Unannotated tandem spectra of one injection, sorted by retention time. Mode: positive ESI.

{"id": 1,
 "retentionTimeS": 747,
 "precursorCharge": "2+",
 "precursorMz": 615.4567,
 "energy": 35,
 "mz_values": [993.7535,992.7480,949.7217,948.7204,904.6881,885.5263,784.4930,740.4637,652.4142,635.3871,598.4612,491.4293,472.2871,467.3830,416.2594,385.3687,353.2186,341.3422,309.1913,283.1763,265.1643,265.1472,229.6521,227.0450,224.7614,221.1387,215.7573,199.1256,177.2819,177.1124,173.4617,173.4530,134.0893,133.0860,131.0704,117.0911],
 "intensity_values": [5.8,9.9,9.6,9.1,6.8,6.7,7.4,7.4,6.3,9.5,18.2,5.0,7.9,7.0,11.2,9.4,8.2,12.7,11.3,9.6,10.1,4.7,9.5,4.9,4.6,27.6,4.6,13.6,4.2,49.4,55.2,11.9,7.9,100.0,6.9,13.7]}

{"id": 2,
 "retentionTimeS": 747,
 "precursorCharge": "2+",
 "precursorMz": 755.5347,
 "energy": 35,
 "mz_values": [1316.9388,1313.3334,1228.8748,1180.7233,1140.8180,1096.7948,1092.6863,1070.4835,1053.7756,1048.6666,916.5712,872.5428,796.0551,755.5325,747.5201,441.2703,357.3376,353.2190,313.3106,309.1925,291.2945,283.1752,265.1653,242.0597,242.0458,229.6525,221.1391,199.1262,193.4593,178.1155,177.1124,175.0966,173.4662,173.4565,133.0860,131.0704],
 "intensity_values": [7.2,5.9,8.9,6.7,8.4,10.2,8.3,6.9,6.4,6.0,6.6,8.6,7.4,23.5,14.6,7.7,10.1,7.5,14.9,10.3,5.7,6.9,9.6,6.2,6.4,6.8,32.3,9.7,5.4,6.7,57.7,10.5,21.3,56.4,100.0,5.7]}

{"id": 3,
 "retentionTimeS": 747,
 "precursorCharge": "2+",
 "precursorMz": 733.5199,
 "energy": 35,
 "mz_values": [1272.9022,1228.8708,1219.3669,1184.8430,1141.8239,1140.8237,1092.6868,1052.7732,1048.6453,1004.6193,916.5707,908.5530,586.2733,575.8044,547.3309,397.2466,357.3381,353.2188,313.3112,309.1918,303.9448,265.1651,258.8491,229.6521,223.7778,221.1389,219.1236,207.6390,199.1256,177.1125,173.4654,173.4559,161.1175,134.0892,133.0861,131.0705],
 "intensity_values": [6.1,12.6,7.8,7.9,5.7,8.5,5.9,7.8,8.2,5.7,10.2,5.9,6.5,5.4,7.4,5.9,11.2,13.4,6.9,7.3,5.2,9.2,6.4,6.5,5.5,37.5,5.5,7.1,9.5,54.9,22.8,43.2,7.6,7.3,100.0,9.1]}

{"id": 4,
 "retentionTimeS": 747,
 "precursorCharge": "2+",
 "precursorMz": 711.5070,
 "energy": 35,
 "mz_values": [1229.8782,1228.8694,1184.8492,1141.8282,1097.7887,1096.7957,1052.7666,1004.6228,960.5966,916.5687,900.5424,899.5482,872.5456,811.4879,711.5067,703.4927,702.9919,357.3377,353.2179,341.7785,313.3116,309.1914,283.1755,265.1651,251.6653,221.6407,221.1389,199.1256,177.1125,175.0971,173.4599,161.1177,147.3627,147.3521,133.0861,131.0704],
 "intensity_values": [5.7,4.8,10.2,8.4,5.4,6.9,4.8,5.6,6.9,6.2,5.0,5.0,4.8,4.5,13.2,4.6,7.2,11.3,7.2,6.8,15.0,6.9,8.0,7.1,6.3,4.6,22.5,13.5,46.7,6.2,25.0,5.7,9.5,10.0,100.0,6.7]}

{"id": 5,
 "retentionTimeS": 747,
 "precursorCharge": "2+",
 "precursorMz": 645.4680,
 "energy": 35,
 "mz_values": [1097.8031,1096.7999,1053.7762,1052.7711,1008.7455,964.7208,916.5726,899.5464,872.5471,828.5207,811.4952,784.4927,696.4426,637.4571,636.9559,628.4741,460.2866,459.2832,357.3383,353.2190,327.2022,313.3113,309.1918,283.1762,265.1652,243.1524,221.6411,221.1391,199.1258,177.1126,173.4627,147.3543,134.0896,133.0862,131.0705,117.0911],
 "intensity_values": [4.8,6.6,5.8,10.2,9.0,7.8,7.8,5.9,6.7,7.3,7.4,8.7,4.9,7.5,5.3,5.6,10.5,9.0,11.6,8.7,5.4,16.4,8.6,8.4,6.7,7.4,4.8,27.5,13.5,51.4,9.2,4.9,6.7,100.0,5.7,13.6]}

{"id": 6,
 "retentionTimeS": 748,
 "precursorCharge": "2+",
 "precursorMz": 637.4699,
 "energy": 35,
 "mz_values": [992.7385,352.8546,341.3429,312.4418,298.1677,294.6589,272.2594,271.0502,257.6909,245.4150,236.0905,221.1389,199.1257,177.1124,173.4641,173.4546,163.4593,158.6382,152.5119,133.0860,123.8186,117.0912,114.3727],
 "intensity_values": [15.7,13.0,14.4,10.7,11.0,10.6,10.7,11.8,13.9,11.6,11.2,37.0,20.1,51.4,100.0,66.8,8.8,10.4,9.3,99.4,8.5,18.6,9.6]}

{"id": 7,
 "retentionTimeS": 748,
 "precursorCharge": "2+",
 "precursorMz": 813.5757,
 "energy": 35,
 "mz_values": [1273.8048,1204.6647,471.3352,462.3062,378.6485,302.0029,275.9372,221.1385,196.7666,185.2929,184.2150,177.1123,173.4591,147.3677,147.3589,147.3487,147.3392,147.3292],
 "intensity_values": [15.6,15.3,13.9,15.7,13.3,13.8,14.9,17.7,13.1,12.3,15.5,26.1,100.0,16.5,48.0,19.0,14.0,11.7]}

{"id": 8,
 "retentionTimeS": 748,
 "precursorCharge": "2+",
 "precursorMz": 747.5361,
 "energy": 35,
 "mz_values": [1426.2405,1238.2313,1200.0966,1189.3904,867.5966,747.5352,739.0224,623.6130,463.2614,395.2568,341.3436,309.1908,282.7154,233.5462,221.1390,199.1263,195.4176,186.3218,177.1125,177.1053,175.0970,173.4602,168.1101,154.2770,149.7496,147.7452,135.8742,135.3267,133.0861,131.0704,129.6825],
 "intensity_values": [7.8,7.4,7.9,8.0,6.7,6.4,7.6,7.6,6.4,7.2,11.0,8.6,6.3,6.5,20.3,7.5,5.9,5.9,45.0,6.2,8.8,100.0,5.8,6.5,5.4,5.3,5.4,5.0,61.7,5.6,5.1]}

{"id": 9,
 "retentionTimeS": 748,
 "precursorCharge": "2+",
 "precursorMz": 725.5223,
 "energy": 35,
 "mz_values": [1257.9248,1048.6462,916.5778,747.2315,725.5208,717.0042,551.4255,414.4339,377.5670,353.2184,341.3420,309.1909,287.0372,283.1765,275.3451,265.1651,258.7323,227.1093,221.1389,199.1259,186.5901,185.2776,177.1123,175.0966,173.4651,173.4560,162.2282,147.4187,147.3794,147.3719,147.3609,147.3509,147.3400,147.3316,133.0860,124.0808],
 "intensity_values": [9.4,8.4,7.2,8.0,10.3,7.8,7.9,7.7,6.7,7.2,19.2,9.9,8.3,13.0,6.5,7.8,7.1,6.6,23.5,18.5,7.1,6.6,49.9,11.7,14.4,32.0,6.6,7.3,8.7,9.9,19.6,11.6,7.3,8.2,100.0,7.4]}

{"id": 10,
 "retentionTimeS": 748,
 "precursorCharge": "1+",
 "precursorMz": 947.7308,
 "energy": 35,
 "mz_values": [879.7428],
 "intensity_values": [100.0]}

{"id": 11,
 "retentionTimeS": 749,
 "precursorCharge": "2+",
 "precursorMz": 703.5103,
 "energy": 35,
 "mz_values": [1256.9105,1213.8793,1169.8580,1168.8513,1125.8414,1124.8197,1093.6750,1080.7939,1004.6194,960.5934,916.5645,872.5371,828.5172,695.4968,694.9963,686.5165,397.2455,385.3693,355.7938,353.2179,341.3428,327.2035,309.1913,283.1754,265.1649,251.6654,243.1519,221.1388,199.6268,199.1255,177.1125,175.0969,173.4580,134.0893,133.0861,131.0704],
 "intensity_values": [4.6,6.9,8.6,7.3,8.0,5.0,5.5,6.0,7.4,8.3,6.6,5.4,6.4,12.1,7.5,5.1,6.2,8.8,5.7,6.2,15.9,5.1,5.5,8.2,4.4,7.8,6.2,28.3,4.8,15.4,44.2,10.4,40.1,5.3,100.0,6.0]}

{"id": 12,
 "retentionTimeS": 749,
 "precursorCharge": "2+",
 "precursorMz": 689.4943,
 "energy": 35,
 "mz_values": [1306.2833,1184.8511,1141.8315,1097.7942,1096.7931,1053.7639,1052.7698,964.7238,916.5701,828.5146,785.4973,784.4995,697.5238,693.5337,689.4963,681.4835,672.5070,397.2444,357.3376,353.2188,313.3110,309.1918,283.1761,265.1653,243.1522,229.6521,221.6405,221.1390,199.1257,177.1125,175.0969,173.4616,161.1178,134.0893,133.0861,131.0706],
 "intensity_values": [5.4,5.4,6.9,6.3,7.6,6.8,7.6,5.6,8.9,7.3,6.0,7.7,5.9,5.5,8.5,5.7,5.4,6.8,13.2,11.7,17.6,8.8,6.8,5.4,9.5,7.0,5.9,24.4,9.3,53.8,6.8,70.7,6.1,8.7,100.0,6.3]}

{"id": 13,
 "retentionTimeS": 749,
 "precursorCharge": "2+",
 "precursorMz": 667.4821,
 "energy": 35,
 "mz_values": [1097.7954,1096.7949,1052.7704,1009.7460,964.7153,960.5907,917.5631,916.5681,872.5434,828.5167,811.4941,784.4935,667.4832,658.9670,397.2437,357.3371,353.2187,319.7640,313.3112,309.1923,283.1755,265.1649,251.6652,243.1517,229.6521,221.1389,199.1256,177.1124,173.4660,173.4570,161.1177,147.3656,147.3562,147.3452,134.0893,133.0861],
 "intensity_values": [7.6,10.2,6.7,7.8,6.1,6.5,6.2,9.2,9.8,6.8,6.8,6.5,6.0,6.1,8.2,13.8,10.8,6.5,14.6,7.1,8.9,10.1,6.1,8.0,7.4,28.0,14.4,58.2,6.2,24.1,5.8,6.3,12.0,6.5,5.9,100.0]}

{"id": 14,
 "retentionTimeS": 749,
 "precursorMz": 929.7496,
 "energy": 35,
 "mz_values": [929.7440,895.5276,837.9473,734.1667,631.5565,630.5483,629.5402,628.5493,409.1141,218.0469,205.1525,195.1698,178.0038,158.9107,133.0859,95.9706,94.9123],
 "intensity_values": [100.0,21.8,21.2,23.1,27.5,33.7,26.4,20.7,20.1,17.5,20.0,20.2,14.6,14.3,19.3,9.8,11.4]}

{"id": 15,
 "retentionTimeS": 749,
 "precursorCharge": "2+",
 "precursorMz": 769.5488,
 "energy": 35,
 "mz_values": [1421.2042,1389.9840,1345.9526,1344.9561,1301.9373,1300.9377,1213.8944,1212.8740,1168.8489,1125.8286,1124.8213,1104.6654,1092.6783,1048.6523,872.5390,769.5482,761.5380,761.0387,679.4182,397.2446,385.3695,341.3431,265.1648,229.6522,221.1388,199.1255,177.1124,175.0968,173.4614,161.1176,147.3700,147.3607,147.3500,147.3404,133.0861,131.0706],
 "intensity_values": [5.6,6.3,6.2,6.6,7.8,12.6,5.8,7.0,7.3,7.9,7.6,5.8,5.9,10.0,6.1,29.3,13.9,7.9,6.2,6.1,14.8,17.6,10.5,7.6,30.7,10.6,51.7,12.1,35.8,5.6,6.6,13.7,12.2,7.3,100.0,9.3]}

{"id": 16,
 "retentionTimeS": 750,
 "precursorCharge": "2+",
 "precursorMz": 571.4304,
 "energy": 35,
 "mz_values": [1005.2154,679.4160,554.4355,513.5488,436.7755,428.2640,390.2903,372.2345,371.2291,353.2195,352.2660,341.3425,318.1558,313.4020,283.1757,239.1509,221.1391,183.3123,179.0318,177.1125,175.0963,173.4576,147.3874,147.3782,147.3685,147.3579,147.3484,147.3395,143.6363,138.6294,134.0890,133.0861,131.0704,128.6729,124.7507,117.0913],
 "intensity_values": [8.9,8.8,19.8,6.6,6.9,15.8,7.1,16.3,20.2,6.7,6.8,13.6,7.2,6.2,10.9,8.1,23.3,5.7,6.1,46.4,7.0,42.3,5.9,7.6,10.2,21.8,13.2,8.1,5.2,4.5,5.7,100.0,10.0,4.3,5.0,7.6]}

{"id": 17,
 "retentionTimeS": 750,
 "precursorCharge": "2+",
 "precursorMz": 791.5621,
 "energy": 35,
 "mz_values": [1345.9554,1300.9277,1256.9042,1048.6475,1004.6218,783.5493,783.0468,774.5679,603.5358,602.5234,575.5040,520.4467,519.4438,519.4052,518.3933,494.3945,493.4271,493.3901,492.3777,491.3731,397.2458,385.3690,353.2185,341.3422,309.1911,283.1756,265.1651,221.1387,199.1257,177.1125,175.0968,173.4634,173.4537,161.1173,134.0894,133.0860],
 "intensity_values": [7.2,6.6,7.2,6.4,6.6,11.7,7.0,8.8,14.7,8.1,8.1,7.3,6.9,10.2,6.5,8.5,6.6,47.5,15.4,7.7,6.4,9.8,7.6,17.3,8.7,7.0,6.3,31.3,11.4,51.4,7.9,18.9,7.4,7.2,8.3,100.0]}

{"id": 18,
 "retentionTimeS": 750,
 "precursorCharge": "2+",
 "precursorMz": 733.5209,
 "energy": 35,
 "mz_values": [1272.9078,1229.8804,1228.8787,1185.8566,1184.8518,1140.8252,1097.7994,1096.7957,1008.7465,1004.6263,960.6014,916.5746,872.5479,725.5092,716.5266,548.3402,397.2465,357.3386,353.2188,313.3116,309.1925,283.1763,265.1659,251.6656,243.1523,229.6526,221.1390,199.1259,177.1127,175.0971,173.4657,173.4561,155.0995,134.0896,133.0862,131.0706],
 "intensity_values": [5.1,5.7,6.7,6.2,6.7,7.9,5.6,6.9,4.7,4.9,9.3,6.9,4.9,7.1,5.2,9.4,6.9,16.0,9.7,16.1,8.8,6.6,7.6,5.1,7.9,6.8,27.7,9.1,52.3,8.6,6.7,15.1,5.1,8.3,100.0,7.2]}

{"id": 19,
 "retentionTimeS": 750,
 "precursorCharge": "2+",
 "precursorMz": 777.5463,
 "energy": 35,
 "mz_values": [1360.9404,1317.9308,1273.9023,1272.8907,1228.8730,1185.8475,1184.8463,1096.7943,1092.6763,1048.6503,960.5948,769.5355,769.0358,760.5505,592.3646,505.3907,504.3784,479.3749,478.3632,397.2451,357.3374,353.2181,341.7775,313.3109,309.1920,283.1758,265.1652,243.1523,221.1389,199.1258,177.1125,175.0970,173.4597,134.0895,133.0861,131.0704],
 "intensity_values": [5.0,5.4,5.1,5.4,5.1,5.1,4.9,4.9,5.8,6.2,5.7,6.6,7.1,4.9,5.0,7.3,4.7,11.6,7.6,5.2,12.1,11.1,6.0,16.2,7.1,9.1,7.1,7.9,25.6,11.4,43.6,6.6,22.6,6.2,100.0,7.8]}

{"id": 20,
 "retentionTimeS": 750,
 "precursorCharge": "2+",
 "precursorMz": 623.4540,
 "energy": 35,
 "mz_values": [1096.7911,1052.7649,1009.7443,1008.7408,965.7215,964.7144,872.5411,828.5165,811.4932,784.4921,767.4614,740.4635,723.4373,679.4138,615.4435,614.9407,605.6067,502.8154,494.3046,357.3375,353.2180,313.3109,309.1921,283.1757,265.1648,264.2687,243.1520,229.6527,221.1389,199.1255,177.1124,173.4640,147.3589,134.0895,133.0860,117.0911],
 "intensity_values": [8.7,9.3,6.0,7.1,5.7,6.7,6.7,9.5,5.7,6.3,7.1,8.7,5.5,6.2,6.9,6.2,8.6,6.6,8.0,8.3,11.3,14.9,8.9,6.5,8.0,6.8,6.9,5.4,29.2,7.9,56.3,10.6,7.0,6.8,100.0,14.8]}

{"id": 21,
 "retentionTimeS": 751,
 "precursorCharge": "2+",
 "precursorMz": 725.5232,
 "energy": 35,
 "mz_values": [960.5990,944.5708,489.4366,403.1346,385.3677,307.2505,221.1392,199.1258,183.8793,177.1125,173.4644,173.4547,159.3050,148.9771,146.0948,133.0861,128.8982,127.6268],
 "intensity_values": [10.8,11.1,8.7,8.7,9.8,8.0,18.4,10.2,8.1,50.3,55.6,38.2,7.0,7.4,8.0,100.0,6.6,7.1]}

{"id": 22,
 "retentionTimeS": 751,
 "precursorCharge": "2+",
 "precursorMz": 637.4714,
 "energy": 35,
 "mz_values": [971.5834,872.5479,767.4637,661.2521,629.4579,613.2178,568.3361,399.8344,341.3421,277.8445,243.1520,241.6454,221.6401,221.1386,208.9781,199.1255,177.1125,173.4633,173.4538,151.3800,151.2418,133.0860,127.6355,120.5416,117.4432,117.0912],
 "intensity_values": [10.2,17.6,16.6,10.8,20.5,11.7,9.8,9.9,15.2,9.1,12.0,8.9,12.5,26.8,9.0,13.3,38.5,100.0,34.4,8.4,6.8,73.7,6.5,7.3,7.0,14.6]}

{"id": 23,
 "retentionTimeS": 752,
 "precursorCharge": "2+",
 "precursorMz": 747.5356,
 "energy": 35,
 "mz_values": [1256.8910,1088.5487,960.5853,804.3311,770.6193,739.0239,731.2922,518.8251,485.2930,442.7776,361.7124,341.3430,337.2726,243.8666,221.6407,221.1388,199.1253,177.1126,173.4629,173.4537,149.3033,140.5390,133.0861,128.7342],
 "intensity_values": [13.9,12.9,10.7,12.2,9.9,11.4,10.1,10.5,10.4,10.4,10.5,11.3,10.9,8.4,10.1,31.1,11.2,38.1,100.0,22.7,8.4,7.0,94.9,6.6]}

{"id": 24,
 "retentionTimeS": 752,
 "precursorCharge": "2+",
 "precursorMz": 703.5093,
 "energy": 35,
 "mz_values": [956.1407,954.4581,868.5933,855.5407,703.5140,695.0001,647.3629,595.7723,474.9707,353.3860,341.3423,328.1168,265.1660,224.0549,221.1389,221.0032,205.8293,199.1255,190.8944,177.1123,175.0964,174.1145,173.4615,169.0473,165.4323,164.8932,162.4732,147.8751,133.0861,131.0704],
 "intensity_values": [9.1,10.4,9.9,11.0,14.8,13.2,9.4,8.9,9.6,10.8,11.6,8.6,11.3,9.1,15.3,8.1,7.8,9.7,7.9,44.3,7.2,7.2,100.0,7.1,7.9,7.1,7.8,7.3,91.2,7.8]}

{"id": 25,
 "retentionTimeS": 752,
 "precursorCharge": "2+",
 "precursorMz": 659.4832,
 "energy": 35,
 "mz_values": [906.1475,821.7189,811.4934,531.4441,341.3467,221.1387,210.9418,199.1256,191.6290,177.1126,173.4588,160.2951,150.8614,133.0861,128.3718,128.2734,126.6601,117.0911],
 "intensity_values": [7.6,7.5,9.3,8.0,7.2,15.1,6.3,9.6,6.6,20.9,100.0,5.9,5.0,45.4,4.8,4.6,4.8,6.0]}

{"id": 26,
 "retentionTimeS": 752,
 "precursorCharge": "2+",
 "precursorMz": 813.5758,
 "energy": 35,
 "mz_values": [916.4293,710.9556,570.7872,560.6124,489.5009,334.8393,288.4882,261.5114,228.7781,222.4421,199.1262,177.1125,175.9713,173.4654,173.4559,170.7966,143.8334,141.0573],
 "intensity_values": [18.1,17.5,14.8,16.3,15.3,17.0,13.1,13.4,14.7,13.1,13.1,13.6,13.2,66.1,100.0,11.9,10.3,10.0]}

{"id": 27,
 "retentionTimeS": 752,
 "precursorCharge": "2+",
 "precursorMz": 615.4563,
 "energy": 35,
 "mz_values": [1113.9446,779.0004,344.7977,342.8293,341.3423,317.3128,267.4147,265.1626,221.1392,177.1125,173.4658,173.4566,147.3815,147.3718,147.3607,147.3513,147.3409,133.0861,121.8269,117.0908],
 "intensity_values": [16.5,17.2,14.0,15.3,16.2,13.5,13.2,13.9,29.9,48.9,29.7,78.0,12.2,22.4,44.2,28.9,21.9,100.0,10.5,12.1]}

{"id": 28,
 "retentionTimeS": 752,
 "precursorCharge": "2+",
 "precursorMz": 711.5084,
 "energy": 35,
 "mz_values": [1229.8722,1228.8668,1184.8411,1141.8192,1140.8147,1097.7938,1096.7899,1053.7686,1052.7642,1008.7371,1004.6185,960.5923,916.5673,872.5408,828.5156,711.5045,703.4922,702.9902,397.2444,357.3376,353.2181,313.3108,309.1913,283.1758,265.1651,251.6654,243.1519,229.6520,221.1389,199.1256,177.1125,175.0968,173.4634,134.0896,133.0862,131.0705],
 "intensity_values": [6.2,7.4,6.4,6.1,9.7,6.4,6.7,6.0,7.8,5.6,7.6,8.1,8.5,7.0,6.3,13.8,7.5,7.3,6.1,14.6,9.8,18.9,8.6,8.9,7.8,6.6,8.8,5.7,31.7,15.8,50.9,7.9,8.6,5.4,100.0,6.8]}

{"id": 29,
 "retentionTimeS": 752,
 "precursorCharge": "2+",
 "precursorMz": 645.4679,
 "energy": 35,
 "mz_values": [1097.7887,1052.7708,1008.7416,960.5931,916.5698,872.5424,828.5151,811.4909,784.4936,767.4639,740.4653,679.4109,636.9543,628.4728,460.2852,459.2822,397.2450,357.3373,353.2181,313.3106,309.1913,283.1759,265.1652,243.1521,229.6522,221.1388,199.1255,177.1124,175.0968,173.4650,173.4552,161.1175,134.0893,133.0861,131.0704,117.0911],
 "intensity_values": [4.6,7.0,6.0,4.7,6.2,9.4,6.6,5.5,6.6,6.6,5.6,5.2,5.8,12.0,16.5,10.5,4.7,7.4,10.1,10.8,9.3,5.5,8.4,6.5,7.0,27.3,9.8,50.9,5.5,11.5,13.2,5.7,7.9,100.0,8.4,16.4]}

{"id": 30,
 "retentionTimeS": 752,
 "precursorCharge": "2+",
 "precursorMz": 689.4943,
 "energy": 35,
 "mz_values": [1185.8489,1184.8453,1141.8203,1140.8213,1097.7952,1096.7949,1052.7719,1008.7425,1004.6224,960.5976,916.5699,872.5433,828.5193,811.4905,681.4796,680.9783,672.4981,504.3114,503.3069,357.3376,353.2184,313.3106,309.1914,283.1762,265.1650,243.1522,229.6519,221.1388,199.1256,178.1158,177.1124,175.0969,173.4664,173.4568,133.0861,131.0704],
 "intensity_values": [5.3,5.8,5.6,10.0,6.2,8.2,8.4,7.5,5.3,9.1,6.9,7.9,7.2,5.9,6.3,8.0,5.3,11.4,6.0,9.4,10.0,13.6,6.9,7.4,5.8,7.9,5.6,32.2,13.2,5.6,55.6,6.2,7.3,23.4,100.0,7.4]}

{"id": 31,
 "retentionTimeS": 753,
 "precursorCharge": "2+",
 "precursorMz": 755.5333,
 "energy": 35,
 "mz_values": [1316.9240,1273.9026,1229.8810,1228.8788,1185.8534,1141.8281,1140.8229,1096.7986,1048.6554,1005.6307,1004.6252,960.5994,916.5709,755.5343,747.5229,747.0219,578.5244,482.3935,397.2450,357.3379,353.2186,313.3112,309.1919,283.1760,269.2847,243.1523,229.6524,227.1283,221.1391,199.1257,177.1126,175.0970,173.4581,161.1174,133.0861,131.0705],
 "intensity_values": [4.9,4.9,5.4,6.0,5.4,5.4,5.6,6.1,6.0,5.1,9.8,8.3,5.6,19.7,7.9,11.0,7.4,6.0,7.8,11.5,9.5,16.6,7.3,9.3,5.1,5.6,5.9,5.5,26.5,8.8,46.4,5.8,9.5,6.9,100.0,6.4]}

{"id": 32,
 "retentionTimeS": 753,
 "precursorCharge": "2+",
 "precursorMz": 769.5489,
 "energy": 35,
 "mz_values": [1301.9312,1279.8334,1257.9010,1256.9050,1168.8550,1159.3170,1137.6967,1004.6238,970.3596,943.5679,792.1534,769.5461,761.5401,756.5167,397.2454,385.3697,341.3431,309.1910,305.9824,297.3169,266.7307,265.1652,243.1520,234.0900,221.1391,207.6406,205.9106,177.1126,175.0966,173.4616,171.1706,134.0896,133.0861,132.9753,131.0707],
 "intensity_values": [7.5,7.3,10.9,10.7,8.0,7.0,7.6,10.1,6.4,8.5,6.3,18.6,11.8,7.1,10.5,17.2,13.9,7.2,5.8,7.1,6.5,11.3,11.6,5.6,33.6,5.0,5.5,53.0,6.4,68.4,5.7,5.1,100.0,4.1,7.3]}

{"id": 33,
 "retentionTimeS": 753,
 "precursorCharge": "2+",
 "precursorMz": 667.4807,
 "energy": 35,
 "mz_values": [1185.8481,1140.8143,1097.7930,1096.7915,1052.7635,1008.7388,960.5953,916.5704,873.5457,872.5422,828.5168,784.4915,740.4641,667.4813,659.4676,658.9645,397.2444,357.3381,353.2176,327.2022,313.3111,309.1909,283.1756,265.1650,243.1520,229.6519,221.1389,199.1255,177.1125,175.0972,173.4663,173.4568,155.0992,134.0896,133.0861,131.0704],
 "intensity_values": [5.2,6.1,5.2,7.7,6.7,7.7,6.5,9.9,5.1,10.0,8.0,6.5,5.2,7.5,6.8,7.4,6.6,12.5,6.4,5.5,17.3,6.0,8.3,6.2,7.1,8.5,28.0,14.7,52.2,5.5,9.3,33.6,6.4,6.5,100.0,6.5]}

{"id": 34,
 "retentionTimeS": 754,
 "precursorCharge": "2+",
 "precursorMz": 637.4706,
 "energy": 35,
 "mz_values": [1037.7720,1036.7784,992.7527,948.7197,916.2921,767.4648,740.4662,647.0458,609.6719,514.0367,502.8162,441.2750,429.0906,385.3693,353.2177,341.3425,309.1915,306.6439,297.3161,296.7383,296.7201,283.1766,265.1647,251.6657,243.1520,221.1389,199.1260,177.1125,173.4579,168.9848,155.0997,133.0861,131.0705,124.0807,117.0911],
 "intensity_values": [6.6,6.9,12.1,8.6,5.2,11.0,9.1,5.1,5.6,5.5,5.7,5.0,5.4,10.9,7.5,16.1,11.6,4.8,5.1,4.7,5.0,8.0,7.6,6.9,8.5,25.7,14.1,40.3,53.4,4.4,5.2,100.0,8.5,4.6,13.7]}

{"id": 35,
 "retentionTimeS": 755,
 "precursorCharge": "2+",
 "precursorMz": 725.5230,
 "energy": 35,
 "mz_values": [1256.9098,1213.8718,1212.8864,1169.8661,1168.8523,1139.7120,1125.8253,1124.8279,1092.6693,1081.8041,1080.7975,1004.6302,961.5981,960.5989,916.5687,872.5451,855.5085,828.5195,725.5212,717.5094,717.0089,672.9769,385.3690,353.2182,341.3424,325.2678,309.1923,297.3150,243.1523,221.1389,199.1256,177.1125,175.0970,173.4577,134.0898,133.0861],
 "intensity_values": [5.4,5.0,6.1,5.1,9.0,4.8,6.2,6.7,4.6,5.5,7.3,5.9,7.0,7.1,6.0,8.2,5.6,5.3,13.8,10.4,12.0,4.9,8.1,5.9,16.2,5.4,5.4,6.7,9.6,33.8,13.3,55.0,4.9,51.6,5.8,100.0]}

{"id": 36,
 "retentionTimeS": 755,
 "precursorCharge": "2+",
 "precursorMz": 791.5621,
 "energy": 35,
 "mz_values": [1301.9301,1168.8599,1048.6467,1004.6171,783.5482,774.5676,603.5367,602.5235,577.5195,576.5079,575.5035,549.4885,547.4728,521.4577,520.4462,519.4433,519.4056,518.3932,494.3927,493.4283,493.3904,492.3782,491.3744,397.2444,385.3694,353.2181,341.3431,327.2014,309.1912,265.1652,221.1387,199.1257,177.1125,175.0966,173.4611,133.0860],
 "intensity_values": [9.4,8.0,6.7,6.4,10.8,8.5,13.1,12.2,7.5,9.2,10.9,8.1,6.2,11.3,8.8,9.6,15.2,6.2,6.8,8.4,55.6,20.6,10.9,7.6,14.0,6.9,11.6,6.1,6.5,8.1,32.2,9.8,54.4,7.8,26.1,100.0]}

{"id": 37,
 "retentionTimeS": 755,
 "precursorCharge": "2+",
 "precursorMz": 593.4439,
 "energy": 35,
 "mz_values": [1131.0084,992.7477,949.7296,948.7212,911.0209,904.6982,811.4883,784.4871,767.4610,740.4648,723.4417,696.4396,679.4133,652.4105,635.3862,591.3663,584.9271,458.7910,450.2771,385.3684,353.2186,341.3424,310.3104,283.1765,251.6651,229.6522,221.1387,199.1257,177.1125,173.4659,173.4567,147.3687,147.3589,147.3388,133.0861,117.0911],
 "intensity_values": [6.3,6.1,9.6,8.9,6.2,7.5,9.5,7.7,7.1,8.1,7.1,7.8,10.9,8.2,8.2,6.0,6.2,6.1,7.5,8.8,7.2,12.2,6.7,6.5,6.1,7.7,22.3,14.4,51.7,9.7,25.7,7.6,16.7,6.0,100.0,12.9]}

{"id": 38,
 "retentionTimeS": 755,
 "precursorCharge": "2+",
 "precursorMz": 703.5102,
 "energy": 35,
 "mz_values": [1168.8435,1124.8176,974.7084,908.3392,899.5435,851.8431,743.2560,695.4946,686.5183,397.2461,378.8969,353.2186,342.3441,341.3416,271.0528,265.1649,249.2959,243.1514,221.1389,219.1235,199.1255,177.1125,173.4654,173.4559,150.3765,141.8168,134.0897,133.9379,133.0861,131.0706,128.7209,127.6007],
 "intensity_values": [9.9,9.4,7.2,7.6,8.3,6.9,6.5,7.8,7.8,7.0,6.2,9.7,7.6,17.4,6.7,6.7,6.5,11.7,23.3,8.2,10.4,47.7,31.7,50.1,6.3,5.1,7.0,4.7,100.0,8.7,4.5,4.4]}

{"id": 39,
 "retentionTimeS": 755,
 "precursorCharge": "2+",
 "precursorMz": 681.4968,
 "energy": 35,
 "mz_values": [1169.8601,993.7516,916.5714,872.5408,740.4676,714.4449,664.4572,552.3318,496.2715,434.6426,420.7552,411.6891,385.3684,353.2190,341.3430,340.3162,293.1470,265.1654,251.6646,229.6528,221.1386,199.2756,199.1257,198.5855,191.7610,177.1125,175.0971,173.4641,173.4546,164.2708,158.8085,134.0894,133.0860,131.0707,121.3181],
 "intensity_values": [10.6,6.2,10.0,8.6,6.0,6.0,10.4,8.1,16.0,5.7,9.5,5.7,12.7,9.8,12.0,5.8,5.4,5.6,8.5,5.9,20.3,4.8,7.9,5.5,5.4,50.4,6.9,47.9,33.2,4.7,5.0,6.6,100.0,7.2,4.8]}

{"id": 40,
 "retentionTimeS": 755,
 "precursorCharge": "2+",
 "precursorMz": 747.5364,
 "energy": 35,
 "mz_values": [1269.2050,1212.8959,1168.8564,1124.8293,943.5686,747.5301,739.0239,689.4919,474.6980,441.2689,385.3688,353.2197,341.3419,309.1916,297.3150,277.5413,260.5404,221.1391,210.4111,199.1257,177.1125,175.0967,173.4600,166.3082,159.2845,150.2329,133.0861,131.0701,129.5592],
 "intensity_values": [8.2,13.4,9.9,11.9,9.7,13.0,12.5,7.9,8.3,9.6,15.6,9.2,18.0,15.6,10.3,7.3,7.7,31.8,6.5,17.8,46.2,8.6,87.8,6.4,5.6,6.9,100.0,8.8,5.6]}

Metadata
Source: Homo sapiens
Instrument: Obitrap ID-X Tribrid
This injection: material: tibial bone; clinical group: deceased body donor; time: 2-10 days (fresh, pre-placement); decomposition stage: Fresh; method: reversed-phase C18, positive ESI, lipidomics
Title: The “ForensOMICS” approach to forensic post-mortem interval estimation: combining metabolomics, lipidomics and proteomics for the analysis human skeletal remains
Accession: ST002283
